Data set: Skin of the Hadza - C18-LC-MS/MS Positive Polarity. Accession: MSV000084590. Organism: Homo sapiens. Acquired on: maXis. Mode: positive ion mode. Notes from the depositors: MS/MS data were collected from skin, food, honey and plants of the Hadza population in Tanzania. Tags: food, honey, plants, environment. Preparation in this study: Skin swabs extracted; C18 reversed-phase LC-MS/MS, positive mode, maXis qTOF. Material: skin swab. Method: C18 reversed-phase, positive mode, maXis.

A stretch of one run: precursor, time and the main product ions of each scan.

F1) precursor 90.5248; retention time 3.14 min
"Ion m/z","I(rel)"
"79.0169","67"
"79.5137","19"
"83.6085","5"
"85.5173","20"
"86.9963","22"
"87.7062","12"
"87.8198","3"
"88.0217","100"
"88.1723","5"
"88.5247","29"
"90.5233","22"

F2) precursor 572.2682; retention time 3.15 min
"Ion m/z","I(rel)"
"137.0625","57"
"167.0693","100"
"181.0525","63"
"181.0822","58"
"193.0863","57"
"211.0947","65"
"225.0745","56"
"249.1169","68"
"257.1384","60"
"258.1501","64"
"312.0114","72"
"361.0675","59"
"387.1803","75"
"405.1880","83"
"406.1878","55"
"415.1203","56"
"450.1941","62"
"461.1605","72"
"472.4663","56"
"480.0157","61"
"509.1906","65"
"526.7372","56"

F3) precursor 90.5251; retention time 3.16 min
"Ion m/z","I(rel)"
"79.0165","99"
"83.1239","3"
"88.0239","100"
"88.5218","30"
"89.0239","28"
"90.5272","28"

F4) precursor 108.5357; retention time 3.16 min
"Ion m/z","I(rel)"
"87.0038","81"
"96.0086","75"
"97.0243","100"
"104.8959","55"
"106.0352","84"

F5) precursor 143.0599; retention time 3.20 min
"Ion m/z","I(rel)"
"84.9588","100"
"85.9943","18"
"88.0213","50"
"91.0539","60"
"97.0988","91"
"97.8585","5"
"97.9942","31"
"98.0080","55"
"107.0820","75"
"113.9668","60"
"122.0252","50"
"128.0564","46"
"132.0400","47"
"136.0359","45"
"143.0594","18"

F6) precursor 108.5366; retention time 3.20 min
"Ion m/z","I(rel)"
"79.0158","36"
"86.0016","19"
"87.0020","100"
"97.0283","11"
"98.0139","21"
"98.0336","21"

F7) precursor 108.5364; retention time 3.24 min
"Ion m/z","I(rel)"
"86.6980","36"
"89.8568","3"
"90.8642","3"
"97.0292","79"
"97.5120","36"
"97.5281","53"
"97.9921","28"
"98.5114","100"
"106.5200","58"
"108.5393","27"

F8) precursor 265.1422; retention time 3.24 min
"Ion m/z","I(rel)"
"99.0994","31"
"109.0972","23"
"112.0871","29"
"137.0905","19"
"157.1002","26"
"170.0690","19"
"180.0483","27"
"189.0607","23"
"191.1111","27"
"199.0583","20"
"201.0915","20"
"210.0821","25"
"223.0093","21"
"234.1087","24"
"235.0831","23"
"236.1391","20"
"243.1004","20"
"244.1059","20"
"247.0126","35"
"249.1124","20"
"257.1576","23"
"265.1397","100"

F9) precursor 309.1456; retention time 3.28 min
"Ion m/z","I(rel)"
"110.0648","11"
"118.8415","17"
"133.0673","11"
"169.1028","13"
"181.0524","12"
"182.0972","13"
"195.0945","12"
"211.1319","18"
"213.7515","16"
"235.0674","10"
"247.1373","11"
"248.1069","11"
"250.0303","12"
"261.0228","11"
"266.9146","15"
"273.1284","24"
"279.0980","12"
"281.1278","14"
"284.1259","16"
"291.1339","54"
"293.1714","22"
"309.1457","100"

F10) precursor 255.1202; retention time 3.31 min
"Ion m/z","I(rel)"
"80.9466","17"
"82.9425","12"
"139.0387","14"
"152.9562","13"
"162.0907","15"
"172.0966","26"
"175.0992","17"
"178.0979","13"
"179.1129","15"
"185.8864","14"
"194.0815","19"
"194.1157","11"
"195.0920","14"
"200.9165","15"
"213.0141","14"
"213.9175","12"
"215.0414","11"
"217.0929","14"
"231.9597","12"
"239.1676","22"
"242.1031","17"
"255.1213","100"

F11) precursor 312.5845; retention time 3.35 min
"Ion m/z","I(rel)"
"109.0308","48"
"129.1001","42"
"143.1052","41"
"149.1032","52"
"151.1617","44"
"155.1042","47"
"162.0149","42"
"168.9430","59"
"176.1084","48"
"181.0486","100"
"182.0708","50"
"184.0506","53"
"193.1311","47"
"202.0202","61"
"248.1639","44"
"253.0422","53"
"277.1027","41"
"278.0401","48"
"289.0635","42"
"297.0829","46"
"301.0738","87"
"310.0724","42"

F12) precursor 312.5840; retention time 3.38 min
"Ion m/z","I(rel)"
"107.0470","34"
"136.1194","33"
"138.0304","29"
"149.0636","35"
"180.9514","36"
"181.0530","100"
"183.2157","34"
"199.1371","39"
"212.8724","30"
"215.0594","28"
"221.1194","30"
"227.1077","38"
"232.0813","31"
"236.0966","27"
"254.1158","35"
"261.1587","27"
"283.0656","28"
"283.0890","30"
"294.0889","35"
"294.1810","29"
"297.1519","33"
"298.0367","34"

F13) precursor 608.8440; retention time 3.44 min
"Ion m/z","I(rel)"
"133.0841","62"
"181.0551","55"
"236.9918","66"
"256.1825","55"
"266.1714","60"
"269.1248","64"
"329.1928","56"
"360.7119","62"
"371.0098","55"
"371.2220","66"
"404.4825","60"
"415.2655","67"
"426.3833","57"
"498.1334","69"
"525.2910","81"
"545.3182","62"
"571.3233","68"
"589.8353","94"
"590.1182","55"
"600.3356","100"
"600.8407","65"
"600.8627","67"

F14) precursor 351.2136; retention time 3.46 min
"Ion m/z","I(rel)"
"89.0557","14"
"125.0302","13"
"134.0970","13"
"140.0793","11"
"166.0610","13"
"188.0232","14"
"196.1321","13"
"211.0427","12"
"235.0861","11"
"264.1936","13"
"267.1230","11"
"288.1284","13"
"293.0800","12"
"293.1822","12"
"294.1191","12"
"309.0473","19"
"312.0745","12"
"332.9700","12"
"333.2167","14"
"349.1942","24"
"349.2432","11"
"351.2136","100"

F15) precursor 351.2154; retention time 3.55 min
"Ion m/z","I(rel)"
"131.0868","27"
"183.1350","22"
"223.1433","25"
"234.8885","37"
"235.0470","20"
"242.0821","31"
"251.1297","21"
"252.1231","27"
"257.1166","28"
"291.0556","23"
"292.8357","20"
"293.0841","27"
"293.1464","31"
"296.0493","26"
"300.9890","26"
"322.1759","31"
"331.0290","20"
"331.1882","19"
"335.1619","29"
"345.0984","27"
"349.1991","44"
"351.2144","100"

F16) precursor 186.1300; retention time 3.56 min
"Ion m/z","I(rel)"
"93.1047","15"
"95.0815","14"
"101.0605","14"
"106.0269","17"
"116.0022","16"
"121.9569","16"
"125.9857","27"
"127.0951","18"
"145.1064","14"
"145.1267","14"
"152.1165","14"
"153.0891","13"
"162.0114","19"
"163.0007","14"
"163.1154","100"
"163.9846","18"
"169.9963","13"
"170.0611","14"
"176.0239","14"
"181.1275","40"
"181.9580","16"
"186.1305","33"

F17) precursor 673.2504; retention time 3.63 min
"Ion m/z","I(rel)"
"125.0570","7"
"137.0580","9"
"146.0577","9"
"151.0770","6"
"181.0495","100"
"183.0514","8"
"195.0979","6"
"199.0613","16"
"209.0892","8"
"255.9795","10"
"331.1531","14"
"332.1537","6"
"343.1035","32"
"344.1181","9"
"355.1572","7"
"395.6871","7"
"409.1652","6"
"525.7936","6"
"531.2144","6"
"563.7985","6"
"610.0728","7"
"648.1268","6"

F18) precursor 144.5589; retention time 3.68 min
"Ion m/z","I(rel)"
"75.0253","44"
"84.9589","65"
"98.9588","13"
"101.0684","33"
"103.9530","36"
"104.0065","64"
"108.9269","33"
"121.0394","66"
"121.9612","43"
"122.0191","100"
"124.0450","44"
"125.9867","77"
"126.9762","61"
"140.0251","44"

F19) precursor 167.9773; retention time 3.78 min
"Ion m/z","I(rel)"
"84.9583","35"
"95.0816","44"
"104.9733","12"
"105.9595","34"
"108.9686","56"
"122.0164","50"
"123.9833","50"
"124.0873","43"
"125.9846","100"
"139.9877","28"
"141.9801","37"
"144.9544","37"
"149.0645","58"
"149.9629","72"
"151.0152","41"
"151.0959","32"
"167.9763","97"

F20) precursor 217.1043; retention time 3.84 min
"Ion m/z","I(rel)"
"84.9595","26"
"88.0401","14"
"119.0828","23"
"136.0685","22"
"136.9303","16"
"154.9352","14"
"155.1042","19"
"159.9644","14"
"173.1192","18"
"177.0098","23"
"177.9368","12"
"181.0827","12"
"184.1402","15"
"193.9503","24"
"196.0242","22"
"200.1403","15"
"201.9360","15"
"217.1043","100"

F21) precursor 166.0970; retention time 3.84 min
"Ion m/z","I(rel)"
"84.9581","85"
"97.0656","30"
"98.0180","42"
"107.0102","30"
"107.0472","27"
"112.1506","27"
"124.0862","64"
"125.9896","21"
"131.9625","21"
"133.0473","29"
"139.9786","28"
"141.9828","21"
"143.9948","43"
"144.9619","34"
"147.0303","19"
"147.9914","18"
"149.9692","44"
"151.0961","34"
"153.0256","24"
"156.0657","32"
"161.0198","23"
"166.0970","100"

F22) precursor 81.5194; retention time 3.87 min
"Ion m/z","I(rel)"
"79.0188","100"

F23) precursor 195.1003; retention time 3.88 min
"Ion m/z","I(rel)"
"86.8706","6"
"97.9885","49"
"107.0720","100"
"109.0250","40"
"111.9402","53"
"123.8618","45"
"133.0818","56"
"134.0630","76"
"136.0710","83"
"142.9820","72"
"148.9703","17"
"150.0886","88"
"158.0117","33"
"163.0496","36"
"170.9783","51"
"171.9546","14"
"172.0771","53"
"172.1097","65"
"173.0775","96"
"177.1237","53"
"185.9849","42"

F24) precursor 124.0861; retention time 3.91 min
"Ion m/z","I(rel)"
"100.0321","31"
"114.9535","10"
"124.0865","100"

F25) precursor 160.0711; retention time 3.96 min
"Ion m/z","I(rel)"
"95.0862","54"
"96.9968","51"
"108.0303","48"
"113.1018","43"
"116.9678","45"
"123.0837","69"
"131.1207","57"
"141.9634","67"
"149.0668","100"

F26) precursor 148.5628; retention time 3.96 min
"Ion m/z","I(rel)"
"87.0427","42"
"88.9507","100"
"88.9769","46"
"106.0884","35"
"107.9601","25"
"132.0017","90"
"136.8647","5"

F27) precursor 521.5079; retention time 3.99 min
"Ion m/z","I(rel)"
"133.0287","64"
"144.0773","55"
"167.0748","76"
"177.1364","72"
"182.1219","74"
"237.0965","67"
"254.9214","100"
"317.3690","63"
"320.1911","59"
"322.9363","56"
"325.8942","53"
"363.0237","61"
"409.2438","54"
"428.0610","61"
"439.3685","57"
"449.0353","62"
"457.4413","68"
"459.5614","61"
"493.2833","52"
"503.0902","57"
"504.7148","69"
"505.3269","70"

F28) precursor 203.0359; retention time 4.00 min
"Ion m/z","I(rel)"
"83.0843","48"
"87.0468","39"
"101.9865","44"
"106.0868","27"
"107.0021","41"
"116.0049","33"
"119.9654","38"
"130.0897","58"
"143.9985","100"
"161.9473","49"
"162.0140","56"
"163.0269","31"
"176.0089","48"
"177.9848","32"
"180.0144","38"
"180.0437","18"
"184.0946","58"
"191.0652","43"
"192.0861","52"
"193.0904","35"
"200.1040","36"
"201.0613","39"

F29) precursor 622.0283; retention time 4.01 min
"Ion m/z","I(rel)"
"133.0865","21"
"165.9414","20"
"223.9375","25"
"233.1221","23"
"292.9249","26"
"298.1028","22"
"303.1390","24"
"312.8843","20"
"339.0358","22"
"339.2481","25"
"346.7559","19"
"365.0734","28"
"385.2346","22"
"463.2913","23"
"475.9927","23"
"488.3913","24"
"562.3521","23"
"575.0919","23"
"602.2626","24"
"611.1853","21"
"620.3518","21"
"622.0264","100"

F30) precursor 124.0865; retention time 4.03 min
"Ion m/z","I(rel)"
"106.9794","17"
"114.0069","27"
"124.0868","100"

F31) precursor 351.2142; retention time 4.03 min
"Ion m/z","I(rel)"
"141.0061","24"
"142.9368","25"
"152.0435","24"
"186.0580","24"
"206.1077","30"
"208.0847","28"
"214.9956","30"
"235.0778","29"
"244.1160","29"
"254.1131","37"
"265.0775","27"
"273.0641","37"
"276.1182","25"
"293.1866","37"
"311.0509","36"
"311.6718","27"
"314.0421","25"
"320.1028","25"
"328.6644","27"
"330.1005","26"
"330.2125","31"
"351.2159","100"

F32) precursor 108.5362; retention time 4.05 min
"Ion m/z","I(rel)"
"79.0176","87"
"87.0035","100"
"96.0068","59"
"97.0273","80"
"98.0042","54"
"106.0354","71"
"107.0183","12"

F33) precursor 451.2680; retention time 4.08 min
"Ion m/z","I(rel)"
"204.0630","50"
"207.1104","56"
"215.1469","46"
"245.0794","65"
"254.1031","59"
"275.0846","49"
"279.9200","50"
"299.0982","53"
"309.1317","63"
"323.2401","47"
"329.9951","74"
"330.9493","50"
"332.0171","55"
"355.2324","49"
"355.9672","58"
"357.1986","50"
"379.0113","50"
"385.9831","47"
"393.2312","58"
"431.2458","100"
"449.2522","81"
"451.2683","49"

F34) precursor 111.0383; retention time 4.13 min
"Ion m/z","I(rel)"
"79.0157","4"
"81.0684","23"
"87.0034","100"
"88.0242","25"
"96.0076","31"
"97.0302","22"
"99.0163","32"
"100.0100","24"
"106.0352","18"
"107.0243","35"
"109.0371","44"

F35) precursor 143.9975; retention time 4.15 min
"Ion m/z","I(rel)"
"82.9446","37"
"84.9548","31"
"97.0303","48"
"104.0080","50"
"109.0456","54"
"111.0353","51"
"116.0046","34"
"117.9831","63"
"122.0163","93"
"125.9854","100"
"138.0446","49"
"141.9837","100"

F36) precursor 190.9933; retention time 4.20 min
"Ion m/z","I(rel)"
"87.0411","29"
"97.9865","35"
"99.9485","22"
"107.9666","37"
"110.9955","33"
"114.1045","10"
"118.0738","26"
"126.9520","18"
"128.9265","17"
"130.0895","30"
"139.0532","48"
"139.9809","50"
"144.9571","24"
"147.0013","27"
"149.9687","100"
"154.9673","26"
"158.0465","52"
"166.9830","36"
"167.9772","40"
"168.0014","24"
"168.9775","26"
"174.9525","39"

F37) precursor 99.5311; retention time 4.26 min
"Ion m/z","I(rel)"
"77.9975","37"
"79.0175","63"
"87.0016","34"
"88.0220","100"
"96.0067","40"
"96.8619","34"
"96.8932","36"
"97.0274","100"

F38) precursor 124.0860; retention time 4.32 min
"Ion m/z","I(rel)"
"114.8785","15"
"124.0875","100"

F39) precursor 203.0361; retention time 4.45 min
"Ion m/z","I(rel)"
"97.9912","31"
"131.9809","33"
"143.9992","100"
"144.0634","36"
"145.0459","15"
"155.1136","19"
"162.0184","30"
"163.0040","29"
"175.1185","19"
"178.9967","25"
"179.1431","10"
"180.0235","20"
"183.0950","3"
"196.9859","18"
"200.1095","34"
"201.0134","19"
"201.2502","8"

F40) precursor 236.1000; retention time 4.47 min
"Ion m/z","I(rel)"
"97.0991","50"
"98.9850","56"
"107.9502","54"
"119.0482","42"
"130.9779","56"
"140.9944","74"
"141.0251","46"
"143.1105","31"
"146.0605","53"
"185.0534","28"
"188.9767","45"
"192.1367","100"
"194.9680","21"
"195.9743","18"
"196.9022","30"
"207.0594","39"
"209.0583","53"
"220.9456","35"
"227.0604","87"
"228.0711","45"
"231.0563","17"
"236.0966","83"

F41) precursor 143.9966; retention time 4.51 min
"Ion m/z","I(rel)"
"84.9596","100"
"88.9491","64"
"99.0482","44"
"103.0735","42"
"104.0102","49"
"108.8879","5"
"121.9683","43"
"122.0198","50"
"133.0749","22"

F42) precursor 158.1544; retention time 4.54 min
"Ion m/z","I(rel)"
"97.9708","33"
"114.0895","36"
"117.9638","25"
"130.1213","41"
"133.0267","59"
"158.1520","100"

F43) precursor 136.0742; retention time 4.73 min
"Ion m/z","I(rel)"
"115.0092","20"
"130.9939","12"
"136.0741","100"

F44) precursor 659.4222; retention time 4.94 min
"Ion m/z","I(rel)"
"88.0440","10"
"89.0610","13"
"101.0592","12"
"133.0873","10"
"157.0860","23"
"170.1242","12"
"171.1033","10"
"171.1384","100"
"172.1382","15"
"177.1076","10"
"189.1123","10"
"216.1317","11"
"233.1370","12"
"263.1522","10"
"317.1931","11"
"380.9969","14"
"403.2704","10"
"457.2644","12"
"507.2568","12"
"606.8482","14"
"628.2505","10"
"659.4261","56"

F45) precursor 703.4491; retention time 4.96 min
"Ion m/z","I(rel)"
"133.0859","33"
"140.9709","18"
"145.1083","18"
"171.1007","16"
"171.1387","100"
"172.1464","62"
"177.1127","32"
"189.1153","20"
"271.1918","20"
"293.2143","16"
"356.2760","15"
"356.8429","17"
"365.2597","16"
"389.2292","14"
"439.2326","17"
"441.9452","15"
"461.2482","16"
"488.9716","16"
"562.2391","18"
"677.6478","16"
"685.4386","19"
"703.4424","39"

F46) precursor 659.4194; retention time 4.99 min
"Ion m/z","I(rel)"
"133.0851","69"
"171.1386","100"
"172.1449","40"
"183.1004","39"
"199.0926","35"
"217.0822","36"
"233.1421","36"
"304.6673","45"
"325.0234","37"
"407.1360","40"
"417.1294","50"
"439.9450","35"
"445.2822","38"
"455.1959","38"
"469.2296","36"
"477.2815","38"
"520.2026","43"
"526.3104","51"
"545.3257","35"
"573.7526","36"
"627.3183","36"
"652.3923","40"

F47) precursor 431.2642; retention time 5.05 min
"Ion m/z","I(rel)"
"109.1001","6"
"133.0685","8"
"209.1538","8"
"245.1337","6"
"257.0797","6"
"258.1902","5"
"261.1505","6"
"287.1458","7"
"288.1508","6"
"297.1260","6"
"297.1843","6"
"324.1434","8"
"331.2189","6"
"355.1894","6"
"365.0896","7"
"365.1541","6"
"371.1586","7"
"378.1470","6"
"389.1753","6"
"391.7328","8"
"429.2079","6"
"431.2651","100"

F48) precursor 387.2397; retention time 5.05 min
"Ion m/z","I(rel)"
"97.9889","11"
"133.0685","7"
"171.0231","8"
"211.2003","6"
"212.1375","9"
"215.1014","6"
"240.0984","6"
"241.1994","8"
"257.0383","6"
"259.2167","5"
"291.1148","8"
"295.1553","6"
"301.9675","12"
"307.2243","9"
"307.9671","9"
"322.3204","6"
"335.1091","7"
"347.0198","6"
"356.0742","7"
"363.2078","7"
"385.1654","6"
"387.2390","100"

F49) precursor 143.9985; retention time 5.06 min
"Ion m/z","I(rel)"
"84.9580","100"
"97.9892","48"
"98.0952","59"
"103.9761","78"
"104.0086","51"
"111.0106","69"
"121.9644","35"
"122.0199","82"
"123.0229","5"
"125.9867","45"
"143.9995","55"

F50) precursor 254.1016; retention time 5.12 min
"Ion m/z","I(rel)"
"94.1170","31"
"109.0999","52"
"114.0899","32"
"159.0182","34"
"170.0309","36"
"170.9681","37"
"172.0977","100"
"172.9783","26"
"173.0934","33"
"184.0758","35"
"194.9948","36"
"212.0125","42"
"213.1024","50"
"213.1227","29"
"214.1235","36"
"215.1039","31"
"219.1732","31"
"221.0078","38"
"235.1636","39"
"239.1469","62"
"248.1181","55"
"254.0981","72"

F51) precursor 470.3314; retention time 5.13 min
"Ion m/z","I(rel)"
"87.0413","35"
"103.0757","44"
"133.0889","40"
"161.1362","42"
"171.1382","100"
"199.1659","32"
"222.1235","43"
"225.0369","33"
"227.1306","37"
"265.1525","34"
"268.1035","36"
"283.1447","39"
"290.0297","30"
"355.2561","31"
"366.2332","35"
"384.0612","33"
"399.1687","36"
"404.9852","38"
"410.8599","36"
"446.0929","55"
"454.3146","42"
"468.3292","30"

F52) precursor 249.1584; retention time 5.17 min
"Ion m/z","I(rel)"
"128.1357","4"
"136.0748","100"
"147.9990","17"
"160.9924","54"
"161.1413","41"
"166.0594","26"
"172.0930","8"
"189.0808","27"
"190.0088","26"
"195.0682","30"
"208.0278","46"
"217.9241","21"
"219.1232","54"
"224.9296","28"
"230.1358","20"
"232.9433","40"

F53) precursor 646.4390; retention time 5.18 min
"Ion m/z","I(rel)"
"133.0844","77"
"171.1086","69"
"171.1388","62"
"199.1704","65"
"213.1151","55"
"271.1592","58"
"277.0876","52"
"307.2238","52"
"357.0873","57"
"397.2526","95"
"398.9027","52"
"401.2211","55"
"433.2533","61"
"471.2553","52"
"502.2500","53"
"511.2548","53"
"564.1740","60"
"587.2521","70"
"625.2744","53"
"633.3242","53"
"643.2898","83"
"646.4431","100"

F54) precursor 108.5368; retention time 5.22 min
"Ion m/z","I(rel)"
"90.5259","56"
"98.5116","100"
"101.2653","12"
"106.0380","71"

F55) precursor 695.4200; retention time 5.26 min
"Ion m/z","I(rel)"
"201.1124","23"
"237.1130","25"
"283.0887","24"
"283.1270","23"
"294.2096","21"
"304.8936","27"
"335.2106","22"
"355.1890","27"
"381.1332","29"
"468.1919","21"
"482.1990","23"
"511.0662","24"
"536.2419","23"
"562.1408","27"
"598.7800","24"
"620.3923","28"
"621.4327","28"
"649.3099","24"
"651.3583","24"
"662.3645","25"
"683.4213","22"
"695.4197","100"

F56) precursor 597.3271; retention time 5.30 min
"Ion m/z","I(rel)"
"163.0348","17"
"171.1061","18"
"186.1345","15"
"279.0339","17"
"279.1601","22"
"301.0040","17"
"335.0505","16"
"368.1269","19"
"374.8867","17"
"409.2151","32"
"410.2261","22"
"421.1601","19"
"437.2213","20"
"467.2632","15"
"487.2240","18"
"536.2328","18"
"580.8381","17"
"583.3612","17"
"584.3557","19"
"588.3177","18"
"595.3539","21"
"597.3261","100"

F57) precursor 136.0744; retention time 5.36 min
"Ion m/z","I(rel)"
"98.9832","20"
"117.9576","22"
"118.0612","20"
"126.0423","27"
"136.0750","100"

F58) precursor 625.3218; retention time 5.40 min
"Ion m/z","I(rel)"
"133.0841","7"
"136.0723","6"
"171.1073","7"
"193.0572","7"
"211.0933","8"
"227.1301","9"
"314.9696","6"
"361.1219","8"
"381.1752","7"
"437.2148","18"
"438.2271","7"
"486.1047","6"
"517.3680","6"
"597.3349","7"
"608.6663","6"
"614.8475","6"
"622.0375","8"
"622.3891","15"
"622.8549","9"
"622.8896","6"
"623.3986","16"
"625.3225","100"

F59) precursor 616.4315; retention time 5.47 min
"Ion m/z","I(rel)"
"133.0885","30"
"134.0888","5"
"155.0600","6"
"158.0801","5"
"163.0938","5"
"177.1116","14"
"178.1210","6"
"189.1129","7"
"195.0191","6"
"199.1703","100"
"200.1733","12"
"201.1752","6"
"231.1785","6"
"371.8148","6"
"405.2752","6"
"408.8653","8"
"502.0249","9"
"599.4048","56"
"600.4033","9"
"601.4189","14"
"613.2941","5"
"616.4321","63"

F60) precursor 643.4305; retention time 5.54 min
"Ion m/z","I(rel)"
"107.0786","14"
"112.8682","12"
"133.1168","14"
"151.1046","15"
"177.1141","15"
"189.1135","15"
"199.1703","100"
"200.1793","20"
"243.2047","13"
"295.1966","12"
"296.8933","11"
"312.1544","17"
"329.1131","13"
"333.2268","13"
"357.1596","11"
"400.0323","12"
"404.2785","18"
"440.1012","11"
"593.2529","12"
"613.6722","15"
"641.3448","12"
"643.4297","59"

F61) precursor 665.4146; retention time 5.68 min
"Ion m/z","I(rel)"
"85.0241","41"
"229.1213","36"
"244.8852","43"
"284.2296","36"
"300.9394","41"
"351.2033","37"
"367.9564","38"
"518.2302","42"
"523.6938","54"
"533.3884","50"
"553.1003","56"
"570.3318","37"
"606.6941","36"
"618.0344","35"
"635.3594","34"
"639.3749","35"
"645.4219","36"
"662.3563","35"
"662.3921","36"
"663.4364","58"
"663.8564","42"
"665.4087","100"

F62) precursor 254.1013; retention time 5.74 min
"Ion m/z","I(rel)"
"81.0671","24"
"98.9833","19"
"109.0938","25"
"137.1356","27"
"172.1002","100"
"173.1093","25"
"178.1735","26"
"194.0063","15"
"197.1510","21"
"199.1717","23"
"212.0881","28"
"215.0954","26"
"222.2513","30"
"230.9783","21"
"231.1475","35"
"232.9951","32"
"239.1617","23"
"239.1669","38"
"242.9997","26"
"245.1335","26"
"248.0026","16"
"254.1026","47"

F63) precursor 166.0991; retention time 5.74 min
"Ion m/z","I(rel)"
"84.9601","54"
"102.9689","32"
"124.0875","100"
"125.9855","23"
"144.0008","64"
"146.1786","4"
"148.0161","29"
"162.0083","40"
"164.0824","15"
"166.0975","97"
